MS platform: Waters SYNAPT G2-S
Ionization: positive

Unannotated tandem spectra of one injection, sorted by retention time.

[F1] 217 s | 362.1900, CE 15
(118.0640 40%)
(131.0076 27%)
(131.9333 33%)
(165.9514 35%)
(182.8680 37%)
(189.0897 28%)
(190.0842 24%)
(208.0994 23%)
(208.9452 26%)
(232.7368 33%)
(238.1614 42%)
(254.8405 35%)
(275.2034 44%)
(277.8456 28%)
(277.9712 23%)
(283.0675 27%)
(294.2886 30%)
(301.0760 24%)
(310.9290 23%)
(340.7935 28%)
(354.6597 26%)
(362.1889 100%)

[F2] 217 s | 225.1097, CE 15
(100.9331 57%)
(107.0495 39%)
(114.9498 43%)
(126.0455 41%)
(132.9073 78%)
(134.0981 39%)
(134.9605 41%)
(139.9920 50%)
(140.1105 54%)
(146.9263 41%)
(149.9041 28%)
(153.0719 100%)
(153.1014 39%)
(163.0084 35%)
(166.1093 52%)
(171.0809 42%)
(175.9780 39%)
(176.0143 44%)
(191.9521 30%)
(193.1805 30%)
(194.7682 33%)
(219.2499 76%)

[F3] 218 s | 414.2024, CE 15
(101.0414 16%)
(120.0827 100%)
(136.9741 23%)
(150.0824 19%)
(161.0471 15%)
(176.1065 16%)
(179.0158 37%)
(205.8700 17%)
(214.9818 25%)
(221.1295 15%)
(232.0074 17%)
(237.1480 17%)
(257.0842 15%)
(264.8015 18%)
(279.0700 16%)
(281.9507 30%)
(282.9874 17%)
(300.1360 19%)
(309.7883 19%)
(333.0303 19%)
(335.0284 17%)
(341.3183 16%)

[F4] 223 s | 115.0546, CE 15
(115.0546 100%)
(115.1458 14%)

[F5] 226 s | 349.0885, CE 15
(110.9666 100%)
(125.9964 49%)
(128.0605 49%)
(130.0662 60%)
(139.0039 49%)
(162.0250 54%)
(166.9319 81%)
(186.9765 70%)
(188.0838 66%)
(188.7773 43%)
(189.0887 58%)
(197.0656 49%)
(213.1426 60%)
(216.0367 58%)
(220.8377 53%)
(233.1042 79%)
(236.9542 74%)
(241.0386 70%)
(243.0932 60%)
(249.0804 58%)
(264.0316 66%)
(283.1881 45%)

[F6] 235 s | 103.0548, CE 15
(102.0457 24%)
(103.0562 100%)

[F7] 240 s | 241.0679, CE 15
(105.0725 47%)
(115.0555 33%)
(117.0740 57%)
(135.0791 35%)
(138.9677 43%)
(139.0528 23%)
(140.0338 28%)
(141.0687 57%)
(147.0430 34%)
(151.9139 33%)
(151.9195 34%)
(152.9218 30%)
(158.9273 24%)
(161.0367 100%)
(169.0331 30%)
(171.0723 24%)
(180.0780 23%)
(195.0804 24%)
(198.0343 32%)
(198.0666 23%)
(206.8183 34%)
(222.9761 52%)

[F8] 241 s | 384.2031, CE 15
(109.0656 24%)
(120.9753 13%)
(136.0802 21%)
(136.1201 16%)
(138.1499 21%)
(146.9066 29%)
(162.0778 13%)
(179.8733 21%)
(183.1514 15%)
(203.0793 28%)
(207.1001 30%)
(233.1028 19%)
(245.8740 14%)
(268.1983 20%)
(293.3221 13%)
(295.0133 16%)
(306.9865 14%)
(312.8123 27%)
(316.9300 14%)
(360.0341 17%)
(369.1292 15%)
(384.2018 100%)

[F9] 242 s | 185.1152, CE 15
(121.1003 74%)
(130.0679 74%)
(144.0565 79%)
(146.0660 100%)

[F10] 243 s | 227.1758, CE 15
(115.0502 76%)
(128.0629 39%)
(132.9026 56%)
(134.9014 37%)
(139.0606 61%)
(141.0703 100%)
(144.9956 63%)
(149.9084 56%)
(150.9135 37%)
(156.0812 34%)
(157.0657 34%)
(157.1006 39%)
(167.0845 54%)
(191.8710 46%)
(191.8822 56%)
(212.0749 39%)

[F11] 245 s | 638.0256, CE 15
(112.0867 25%)
(123.1091 28%)
(145.0621 41%)
(155.0848 26%)
(175.1185 30%)
(186.0893 32%)
(214.0825 100%)
(338.1441 27%)
(342.9412 43%)
(392.2359 25%)
(416.9420 30%)
(478.3388 24%)
(484.2692 22%)
(497.2612 24%)
(498.2864 23%)
(504.9460 20%)
(528.1579 21%)
(543.3024 23%)
(583.9968 21%)
(584.3293 36%)
(609.6583 27%)
(628.0137 51%)

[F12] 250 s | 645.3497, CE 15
(138.0789 29%)
(205.2034 33%)
(299.1339 38%)
(304.1443 39%)
(319.8905 34%)
(332.9019 29%)
(364.3042 31%)
(365.7948 30%)
(415.0143 28%)
(421.6898 28%)
(434.2734 27%)
(461.9517 27%)
(487.5531 27%)
(515.2573 44%)
(532.4484 31%)
(547.3843 45%)
(566.3832 26%)
(581.2516 35%)
(624.2870 41%)
(638.6936 59%)
(642.4434 31%)
(645.3588 100%)

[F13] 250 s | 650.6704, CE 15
(165.0211 25%)
(187.0833 27%)
(311.0128 50%)
(324.7307 28%)
(416.2218 38%)
(439.0804 25%)
(489.7893 35%)
(492.0341 25%)
(527.2867 42%)
(550.3228 40%)
(552.7840 28%)
(583.6864 25%)
(594.3201 35%)
(612.6509 38%)
(614.3121 68%)
(615.9872 33%)
(622.4700 29%)
(626.6516 37%)
(635.0021 58%)
(639.3445 40%)
(640.6633 100%)
(650.6678 68%)

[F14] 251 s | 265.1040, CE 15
(100.0762 23%)
(119.0222 42%)
(127.0984 29%)
(131.0485 24%)
(131.0527 25%)
(131.0896 25%)
(147.0133 27%)
(149.9084 23%)
(153.0156 22%)
(153.0242 100%)
(156.8943 21%)
(163.0402 28%)
(165.0238 49%)
(179.0349 32%)
(191.0376 39%)
(209.0435 29%)
(209.0492 50%)
(209.0748 24%)
(214.1385 29%)
(220.8860 28%)
(227.0621 56%)
(265.1065 24%)

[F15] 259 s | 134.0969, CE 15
(134.0588 100%)

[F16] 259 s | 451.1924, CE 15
(122.0298 62%)
(133.0346 39%)
(161.0611 38%)
(171.0677 42%)
(176.0358 37%)
(184.0029 100%)
(199.1508 41%)
(229.7890 52%)
(237.0802 89%)
(259.1346 42%)
(260.1821 34%)
(265.1176 46%)
(266.8336 53%)
(274.1664 34%)
(277.1056 52%)
(277.1773 51%)
(279.1551 51%)
(310.9534 66%)
(315.1312 97%)
(320.0737 38%)
(380.0811 47%)
(451.1960 46%)

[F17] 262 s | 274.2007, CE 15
(119.0884 76%)
(123.0426 28%)
(132.9042 100%)
(133.9106 73%)
(141.0678 36%)
(144.1037 73%)
(149.0257 30%)
(149.9060 47%)
(150.8835 28%)
(150.9135 53%)
(155.8585 30%)
(159.9950 48%)
(166.0800 30%)
(167.0855 33%)
(174.9590 51%)
(223.9220 31%)
(232.1373 31%)
(247.1308 28%)
(249.0943 28%)
(256.0457 47%)
(259.1149 56%)
(274.1990 34%)

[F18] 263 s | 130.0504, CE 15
(101.0375 12%)
(103.0544 100%)
(104.0566 27%)
(128.0470 11%)
(128.0531 20%)

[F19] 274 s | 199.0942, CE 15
(105.0714 31%)
(110.9729 64%)
(112.0476 42%)
(122.9591 38%)
(128.0487 100%)
(128.0637 49%)
(129.0707 62%)
(130.0717 42%)
(131.0515 33%)
(140.9623 33%)
(142.0676 31%)
(146.1009 51%)
(155.0849 67%)
(156.0401 58%)
(156.0881 37%)
(158.1056 44%)
(159.0819 49%)
(159.1154 33%)
(163.0076 47%)
(182.0898 40%)
(183.0673 49%)

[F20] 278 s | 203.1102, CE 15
(106.8774 61%)
(116.0597 82%)
(117.0681 52%)
(117.9172 45%)
(119.0753 46%)
(128.9624 45%)
(133.9601 43%)
(138.8281 64%)
(144.9931 43%)
(147.0802 66%)
(148.0492 46%)
(149.1814 46%)
(161.0582 54%)
(161.0989 61%)
(171.1898 43%)
(182.9263 100%)
(183.8932 45%)
(184.8754 54%)
(185.1366 71%)
(197.1679 59%)
(197.8467 46%)
(199.9212 59%)

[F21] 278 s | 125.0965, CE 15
(105.0689 100%)

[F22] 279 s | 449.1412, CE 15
(115.0530 5%)
(137.0591 33%)
(160.0503 9%)
(161.0615 12%)
(162.0637 5%)
(171.0445 12%)
(175.0748 8%)
(176.0778 4%)
(189.0547 5%)
(198.0923 5%)
(203.0702 100%)
(204.0716 6%)
(204.0828 5%)
(245.0796 6%)
(273.1065 5%)
(274.1440 97%)
(275.1236 18%)
(275.1443 11%)
(277.1436 6%)
(287.0582 5%)
(379.0130 5%)
(439.2290 5%)

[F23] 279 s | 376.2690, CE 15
(119.0168 30%)
(119.0849 36%)
(133.0623 35%)
(134.0952 50%)
(134.9905 41%)
(144.1055 32%)
(147.1171 59%)
(155.0471 68%)
(160.0390 50%)
(170.0648 48%)
(207.0734 58%)
(217.1727 47%)
(219.0670 54%)
(220.9582 61%)
(231.0362 100%)
(231.0974 46%)
(235.0701 57%)
(245.0385 57%)
(247.0545 64%)
(294.2931 48%)
(335.1255 33%)
(335.9872 44%)

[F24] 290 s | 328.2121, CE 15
(107.0853 17%)
(125.0644 20%)
(144.0111 16%)
(172.0898 14%)
(181.0914 13%)
(204.8084 17%)
(209.8734 100%)
(220.7621 13%)
(223.2314 21%)
(226.0746 14%)
(227.8819 47%)
(230.8739 12%)
(233.0773 11%)
(254.0363 15%)
(266.0027 13%)
(268.1378 17%)
(279.1791 13%)
(283.9904 22%)
(304.8479 18%)
(317.9904 18%)
(328.2084 24%)
(328.2143 18%)

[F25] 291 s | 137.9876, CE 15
(128.0009 100%)

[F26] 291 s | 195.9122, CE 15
(108.9612 78%)
(117.9595 93%)
(120.9527 89%)
(138.9523 67%)
(145.0621 100%)

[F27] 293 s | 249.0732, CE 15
(109.8785 8%)
(119.1044 11%)
(128.0631 14%)
(130.0787 12%)
(132.9051 78%)
(133.9118 13%)
(147.9864 7%)
(149.9063 100%)
(150.0369 8%)
(150.9136 27%)
(152.9253 8%)
(159.0327 7%)
(161.0278 15%)
(166.9331 9%)
(167.9193 35%)
(172.1533 7%)
(172.9718 12%)
(173.1886 7%)
(188.0030 11%)
(190.9349 12%)
(203.0700 10%)
(226.0375 8%)

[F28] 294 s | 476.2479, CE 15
(105.0686 16%)
(132.0471 12%)
(139.1075 9%)
(144.0990 12%)
(153.0154 16%)
(177.0559 15%)
(241.1434 36%)
(243.2090 9%)
(258.2804 9%)
(299.1597 12%)
(300.2160 100%)
(301.2213 8%)
(303.0842 16%)
(304.0880 9%)
(304.2334 8%)
(318.0440 27%)
(327.8108 8%)
(340.7057 9%)
(380.0982 9%)
(391.1341 8%)
(412.8426 9%)
(460.0721 17%)

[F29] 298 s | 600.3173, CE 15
(159.0946 81%)
(223.1389 54%)
(269.1272 58%)
(287.2849 51%)
(321.0522 67%)
(363.7215 76%)
(372.6658 60%)
(381.9242 100%)
(382.7227 57%)
(383.1809 56%)
(386.0910 54%)
(399.2365 89%)
(421.6783 54%)
(423.3383 56%)
(453.2118 54%)
(458.9130 51%)
(471.3801 76%)
(494.6537 60%)
(498.8902 54%)
(524.7788 71%)
(572.3813 51%)
(579.9400 62%)

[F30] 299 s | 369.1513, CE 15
(103.0549 69%)
(113.0274 71%)
(157.1027 38%)
(164.1368 40%)
(168.0470 77%)
(180.0887 62%)
(187.0075 58%)
(192.0648 40%)
(193.1263 60%)
(199.0195 73%)
(199.0462 90%)
(203.0731 46%)
(207.9570 52%)
(212.8491 48%)
(234.8926 44%)
(246.8861 71%)
(251.1003 100%)
(262.0312 52%)
(269.8412 48%)
(281.0725 38%)
(326.1710 40%)
(331.0916 40%)

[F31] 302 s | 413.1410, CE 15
(128.0581 17%)
(136.9324 15%)
(137.0999 14%)
(150.0965 13%)
(171.1210 15%)
(177.1129 18%)
(188.9952 16%)
(202.0900 24%)
(205.1620 15%)
(206.0458 14%)
(224.0909 25%)
(237.1097 100%)
(237.1185 16%)
(241.0358 14%)
(257.1316 15%)
(260.1191 15%)
(271.0619 15%)
(287.7910 13%)
(328.8166 17%)
(349.1761 15%)
(372.9016 25%)
(373.1971 14%)

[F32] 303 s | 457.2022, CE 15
(125.9399 6%)
(126.9471 11%)
(133.9819 10%)
(139.9573 7%)
(141.9729 8%)
(160.0144 7%)
(168.9704 14%)
(175.9909 9%)
(178.0484 8%)
(194.9219 11%)
(222.0111 6%)
(223.0508 7%)
(224.0501 9%)
(265.9199 9%)
(266.0615 6%)
(281.1703 100%)
(307.0045 14%)
(374.9218 6%)
(377.0705 7%)
(391.1342 18%)
(401.8867 6%)
(419.0837 6%)

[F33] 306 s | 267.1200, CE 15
(114.9970 14%)
(120.9943 14%)
(123.0114 12%)
(123.8886 14%)
(129.0070 14%)
(132.9050 14%)
(133.9109 14%)
(143.0842 23%)
(146.9291 18%)
(149.8978 27%)
(159.1171 15%)
(166.9328 20%)
(183.0111 14%)
(195.9303 26%)
(198.9307 16%)
(203.8074 16%)
(209.1285 15%)
(211.8490 14%)
(231.8609 13%)
(240.8896 20%)
(265.2147 21%)
(267.1209 100%)

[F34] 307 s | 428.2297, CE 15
(112.9879 31%)
(119.0193 33%)
(134.0980 48%)
(151.9922 41%)
(177.1267 48%)
(181.0717 41%)
(191.0730 53%)
(196.1286 43%)
(201.0075 68%)
(231.0070 33%)
(240.0611 31%)
(242.9039 41%)
(251.1664 100%)
(263.8150 46%)
(265.7981 36%)
(285.9601 38%)
(345.2994 32%)
(347.8990 39%)
(360.8441 54%)
(363.1719 40%)
(417.2157 53%)
(428.2277 75%)

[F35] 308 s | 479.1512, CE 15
(106.0426 11%)
(123.0454 9%)
(153.0184 31%)
(159.9978 8%)
(181.0090 9%)
(190.0101 15%)
(261.0817 8%)
(271.9959 9%)
(285.1055 20%)
(286.1906 13%)
(303.0854 17%)
(303.1203 100%)
(303.1721 9%)
(304.1189 23%)
(305.0819 10%)
(319.1080 9%)
(345.0995 10%)
(361.0575 9%)
(387.2812 12%)
(393.7990 9%)
(400.3532 12%)
(415.8056 10%)

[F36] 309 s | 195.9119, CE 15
(112.1149 18%)
(115.0860 37%)
(116.1544 62%)
(116.9338 28%)
(116.9694 18%)
(120.0030 100%)
(120.0911 29%)
(130.0232 29%)
(135.8509 22%)
(140.0180 24%)
(142.0637 32%)
(144.0910 23%)
(152.0612 19%)
(154.1066 29%)
(155.9875 19%)
(176.0766 25%)
(177.9216 20%)
(179.1115 46%)
(179.1759 34%)
(179.8259 25%)
(185.0716 39%)
(188.1303 18%)

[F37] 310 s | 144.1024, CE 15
(105.0695 43%)
(127.0535 69%)
(128.0717 30%)
(133.0522 100%)
(144.1041 54%)

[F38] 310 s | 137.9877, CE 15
(100.9561 41%)
(111.0909 86%)
(128.6996 100%)

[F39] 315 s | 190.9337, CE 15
(107.0495 91%)
(124.0843 61%)
(128.0623 100%)
(135.0438 44%)
(147.0331 54%)
(164.0560 37%)
(165.0715 48%)
(178.0778 30%)

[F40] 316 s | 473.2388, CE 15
(123.9997 41%)
(136.0763 46%)
(140.0676 30%)
(142.0793 34%)
(157.0939 29%)
(180.0440 34%)
(227.0013 28%)
(236.9084 38%)
(245.1598 35%)
(249.7888 27%)
(251.0929 29%)
(252.1996 28%)
(283.0255 47%)
(287.6923 35%)
(292.0735 26%)
(298.1452 28%)
(298.1670 33%)
(301.0395 100%)
(305.1829 32%)
(357.0903 27%)
(359.1333 32%)
(407.1073 33%)

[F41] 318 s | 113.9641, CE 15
(101.9397 100%)

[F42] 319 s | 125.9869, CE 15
(113.1344 100%)

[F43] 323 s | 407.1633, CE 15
(117.0694 44%)
(145.0959 73%)
(147.0788 47%)
(147.1196 73%)
(152.1154 55%)
(161.0930 47%)
(174.0670 51%)
(174.0916 73%)
(189.0543 83%)
(218.0331 62%)
(233.0273 49%)
(233.0887 84%)
(233.1176 76%)
(235.1713 90%)
(235.7650 51%)
(237.1659 51%)
(255.0955 100%)
(269.1802 56%)
(274.1443 52%)
(293.1166 45%)
(314.8288 45%)
(370.7021 71%)

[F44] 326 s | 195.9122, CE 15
(101.0319 40%)
(101.9053 50%)
(112.1092 58%)
(119.9187 48%)
(126.9280 54%)
(138.8882 40%)
(138.9834 38%)
(140.1091 54%)
(146.0137 44%)
(147.9647 40%)
(161.9806 38%)
(165.0688 54%)
(170.1335 50%)
(171.1183 54%)
(174.9042 92%)
(177.1380 54%)
(180.8746 62%)
(181.1003 44%)
(183.0923 100%)
(189.1470 37%)
(192.0915 58%)
(193.9590 48%)

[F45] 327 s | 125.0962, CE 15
(102.6936 100%)

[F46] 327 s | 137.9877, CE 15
(103.6953 100%)
(123.0564 74%)
(124.0513 93%)

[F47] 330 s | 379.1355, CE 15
(103.0550 12%)
(110.9547 14%)
(145.0648 10%)
(154.8954 12%)
(156.0677 14%)
(171.8576 16%)
(204.8337 13%)
(204.8398 12%)
(211.0039 13%)
(217.0806 16%)
(219.0451 11%)
(229.0245 12%)
(252.1410 12%)
(295.8742 14%)
(300.0040 10%)
(300.1516 10%)
(305.1439 16%)
(306.8758 22%)
(308.0859 17%)
(322.1144 12%)
(335.0103 10%)
(379.1360 100%)

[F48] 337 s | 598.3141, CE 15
(136.0761 100%)
(141.8159 53%)
(164.9500 53%)
(238.0410 55%)
(250.7848 46%)
(262.7336 67%)
(279.0933 44%)
(305.1590 48%)
(307.0037 44%)
(314.2707 67%)
(321.1854 50%)
(323.6564 44%)
(353.1635 82%)
(362.2674 44%)
(388.7041 43%)
(404.2299 55%)
(417.2048 62%)
(449.0346 50%)
(451.2505 62%)
(462.3751 44%)
(463.2855 51%)
(499.2440 54%)

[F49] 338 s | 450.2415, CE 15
(112.0580 3%)
(178.9814 4%)
(192.0673 2%)
(193.0482 6%)
(205.0502 11%)
(205.0553 4%)
(217.0306 2%)
(224.9544 4%)
(236.9801 3%)
(274.1912 3%)
(275.1597 8%)
(276.1647 3%)
(277.1772 4%)
(278.1746 2%)
(291.1977 3%)
(348.3109 2%)
(369.1130 4%)
(396.2765 3%)
(400.1115 2%)
(421.2198 6%)
(428.2448 4%)
(450.2412 100%)

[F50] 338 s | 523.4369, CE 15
(110.0728 65%)
(123.0545 76%)
(134.0728 58%)
(144.0825 82%)
(147.1247 59%)
(201.0901 100%)
(203.0645 76%)
(204.1366 65%)
(219.0341 88%)
(236.1187 96%)
(237.1221 82%)
(244.1029 82%)
(311.9102 57%)
(334.1446 76%)
(341.1913 59%)
(351.1621 75%)
(351.9793 88%)
(371.8003 76%)
(417.0770 65%)
(459.4250 59%)
(493.7478 71%)
(504.1827 78%)

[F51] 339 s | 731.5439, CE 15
(138.0582 61%)
(203.0670 28%)
(231.1128 33%)
(249.2234 36%)
(434.7380 42%)
(463.8892 36%)
(513.0303 29%)
(545.0031 30%)
(581.5269 29%)
(586.8289 48%)
(624.9479 45%)
(643.3585 31%)
(650.3502 32%)
(681.1666 92%)
(681.3618 48%)
(682.2822 33%)
(682.2964 52%)
(703.8073 36%)
(710.9917 41%)
(712.7075 40%)
(720.8212 45%)
(721.5516 100%)

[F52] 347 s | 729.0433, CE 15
(207.1131 44%)
(285.0262 51%)
(321.1952 52%)
(366.1714 45%)
(487.6834 55%)
(494.2553 71%)
(500.0296 52%)
(510.5724 62%)
(524.9514 66%)
(555.0221 69%)
(579.3247 47%)
(603.9401 51%)
(626.7255 86%)
(634.2131 44%)
(637.4619 53%)
(648.8141 48%)
(659.0976 94%)
(663.6821 100%)
(677.9750 70%)
(693.1120 66%)
(698.3745 71%)
(726.7146 49%)

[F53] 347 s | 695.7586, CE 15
(120.0816 64%)
(159.0793 38%)
(185.1653 61%)
(297.1467 38%)
(433.0810 57%)
(458.7007 47%)
(516.2385 63%)
(521.2620 53%)
(622.3598 61%)
(627.5192 56%)
(641.6487 52%)
(646.0975 42%)
(646.4158 48%)
(652.4482 78%)
(667.8069 46%)
(671.3566 100%)
(672.0547 46%)
(685.8368 61%)
(689.3648 45%)
(690.7525 43%)
(691.9494 74%)
(692.3666 71%)

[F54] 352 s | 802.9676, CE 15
(110.0714 84%)
(110.0958 54%)
(120.0837 100%)
(173.0621 72%)
(197.0454 62%)
(226.1214 62%)
(268.1685 57%)
(301.1308 72%)
(316.1252 66%)
(425.2526 79%)
(455.2744 69%)
(526.4926 74%)
(622.8012 84%)
(636.3087 56%)
(655.3302 56%)
(691.4080 71%)
(725.4048 60%)
(744.8610 75%)
(764.1722 66%)
(776.7284 62%)
(784.4001 100%)
(786.3624 62%)

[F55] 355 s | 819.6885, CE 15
(110.0717 30%)
(186.1250 25%)
(209.1408 48%)
(237.1378 34%)
(275.7207 28%)
(345.2241 33%)
(350.2152 25%)
(677.3647 25%)
(683.3684 28%)
(692.3287 29%)
(715.4081 30%)
(738.9056 32%)
(739.4037 26%)
(759.4148 24%)
(772.4245 48%)
(786.6667 74%)
(786.9196 25%)
(787.4208 65%)
(788.6786 30%)
(815.9239 24%)
(816.7153 28%)
(819.6931 100%)

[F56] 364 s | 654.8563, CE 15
(129.1055 56%)
(136.0774 81%)
(180.0996 74%)
(213.1603 76%)
(227.1446 49%)
(251.0573 54%)
(300.9604 51%)
(311.1555 46%)
(379.7827 46%)
(382.2464 60%)
(387.0202 47%)
(402.1006 72%)
(440.3793 71%)
(454.1772 51%)
(462.1635 62%)
(478.2631 47%)
(496.1910 46%)
(519.7633 58%)
(520.1640 49%)
(541.3088 100%)
(555.9750 64%)
(610.3615 51%)

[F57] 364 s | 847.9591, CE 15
(124.0205 40%)
(214.1104 29%)
(217.0321 36%)
(268.1207 31%)
(331.7144 29%)
(435.1960 100%)
(435.2065 42%)
(534.2531 31%)
(552.8354 29%)
(591.7712 31%)
(594.4703 26%)
(601.8056 36%)
(654.7998 29%)
(682.8502 40%)
(716.3743 26%)
(718.8657 27%)
(790.8775 27%)
(801.1425 37%)
(802.7521 73%)
(804.3707 27%)
(845.3117 99%)
(845.9597 31%)

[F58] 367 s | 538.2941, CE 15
(102.0910 7%)
(150.0943 7%)
(165.0491 7%)
(170.0728 9%)
(247.1140 10%)
(273.2554 7%)
(274.1100 8%)
(283.8917 9%)
(311.1953 7%)
(363.2538 8%)
(369.0163 7%)
(376.9539 11%)
(382.3426 7%)
(415.1703 10%)
(438.7711 7%)
(449.8155 8%)
(468.2163 7%)
(473.1763 7%)
(477.1960 7%)
(481.7662 9%)
(530.2202 21%)
(538.2985 100%)

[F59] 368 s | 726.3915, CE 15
(111.0682 43%)
(164.1577 82%)
(190.9690 41%)
(196.1467 41%)
(228.1718 41%)
(271.0848 43%)
(275.1241 100%)
(353.1028 41%)
(476.1593 41%)
(497.5131 41%)
(525.9651 54%)
(533.1859 48%)
(546.2678 55%)
(550.2902 46%)
(552.3068 43%)
(563.4981 63%)
(567.5173 58%)
(616.3521 65%)
(654.0523 42%)
(675.4847 45%)
(720.7099 52%)
(721.2164 100%)

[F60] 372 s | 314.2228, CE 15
(128.0629 11%)
(134.0601 13%)
(169.0749 17%)
(171.0798 12%)
(183.0939 34%)
(184.0994 23%)
(197.0732 11%)
(197.1071 20%)
(197.1343 11%)
(198.1142 14%)
(199.1243 27%)
(211.0827 12%)
(211.0894 14%)
(212.0943 20%)
(225.1049 20%)
(227.1185 100%)
(228.0075 11%)
(228.1245 14%)
(230.0284 23%)
(241.0954 14%)
(255.1120 28%)
(256.1147 14%)

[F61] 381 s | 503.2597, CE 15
(105.0713 9%)
(145.1042 11%)
(149.0252 11%)
(151.1135 8%)
(183.1003 22%)
(199.0220 46%)
(217.0321 42%)
(218.0326 9%)
(229.1267 9%)
(245.8245 8%)
(252.1843 10%)
(269.1908 11%)
(313.8075 9%)
(327.1555 9%)
(329.1779 10%)
(329.2134 17%)
(331.1150 100%)
(352.1003 8%)
(361.7937 12%)
(374.1556 8%)
(459.3492 8%)
(487.2654 8%)

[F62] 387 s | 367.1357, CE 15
(105.0724 29%)
(105.1452 100%)
(106.0638 29%)
(107.0489 36%)
(130.0919 28%)
(133.0995 32%)
(135.0445 29%)
(138.9941 29%)
(141.0186 31%)
(166.0772 36%)
(170.0250 28%)
(171.0813 25%)
(181.9552 25%)
(203.0706 81%)
(204.0276 27%)
(204.0477 26%)
(229.0250 39%)
(253.2022 26%)
(264.0381 27%)
(304.7584 91%)
(309.2654 27%)
(328.0512 56%)

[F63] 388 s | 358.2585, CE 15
(135.1149 14%)
(143.0854 9%)
(156.0436 8%)
(166.0960 14%)
(174.0851 9%)
(193.0970 12%)
(195.0735 10%)
(196.0816 13%)
(197.0963 13%)
(203.0370 11%)
(203.1456 10%)
(207.1767 100%)
(211.0563 14%)
(212.0954 8%)
(215.1128 12%)
(227.1212 10%)
(230.1221 10%)
(251.0284 10%)
(259.0447 8%)
(260.0558 9%)
(271.1334 11%)
(280.0537 8%)
